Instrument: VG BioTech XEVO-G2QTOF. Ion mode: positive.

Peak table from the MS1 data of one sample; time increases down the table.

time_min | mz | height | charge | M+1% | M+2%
4.54 | 339.074 | 6.4e2 | - | - | -
4.54 | 158.007 | 3.5e2 | - | - | -
4.55 | 98.512 | 4.2e2 | - | - | -
4.56 | 113.964 | 5.8e2 | - | - | -
4.56 | 199.989 | 3.8e2 | - | - | -
4.56 | 325.058 | 4.9e2 | - | - | -
4.57 | 339.068 | 6.0e2 | - | - | -
4.57 | 137.988 | 3.3e2 | - | - | -
4.57 | 89.506 | 4.7e2 | - | - | -
4.58 | 89.509 | 5.5e2 | - | - | -
4.58 | 98.515 | 3.6e2 | - | - | -
4.58 | 111.522 | 3.4e2 | - | - | -
4.58 | 158.005 | 5.7e2 | - | - | -
4.58 | 154.992 | 4.8e2 | - | - | -
4.59 | 208.069 | 4.5e2 | - | - | -
4.59 | 339.073 | 6.8e2 | - | - | -
4.59 | 156.967 | 3.7e2 | - | - | -
4.59 | 487.124 | 7.2e2 | - | - | -
4.59 | 158.002 | 5.5e2 | - | - | -
4.60 | 325.055 | 3.7e2 | - | - | -
4.60 | 385.129 | 3.4e2 | - | - | -
4.60 | 89.508 | 5.4e2 | - | - | -
4.60 | 189.130 | 4.2e2 | - | - | -
4.61 | 797.329 | 3.8e2 | 1 | 45 | -
4.61 | 169.977 | 4.2e2 | - | - | -
4.61 | 139.988 | 3.4e2 | - | - | -
4.62 | 335.063 | 6.9e2 | - | - | -
4.62 | 133.102 | 3.6e2 | - | - | -
4.62 | 781.330 | 5.4e2 | - | - | -
4.62 | 208.069 | 4.2e2 | - | - | -
4.62 | 388.164 | 3.8e2 | - | - | -
4.62 | 137.990 | 4.4e2 | - | - | -
4.62 | 383.112 | 4.1e2 | - | - | -
4.62 | 191.144 | 7.3e2 | - | - | -
4.62 | 199.988 | 4.1e2 | - | - | -
4.62 | 159.965 | 3.6e2 | - | - | -
4.63 | 127.040 | 4.3e2 | - | - | -
4.63 | 388.159 | 6.5e2 | - | - | -
4.63 | 171.993 | 5.2e2 | - | - | -
4.63 | 231.053 | 4.8e2 | - | - | -
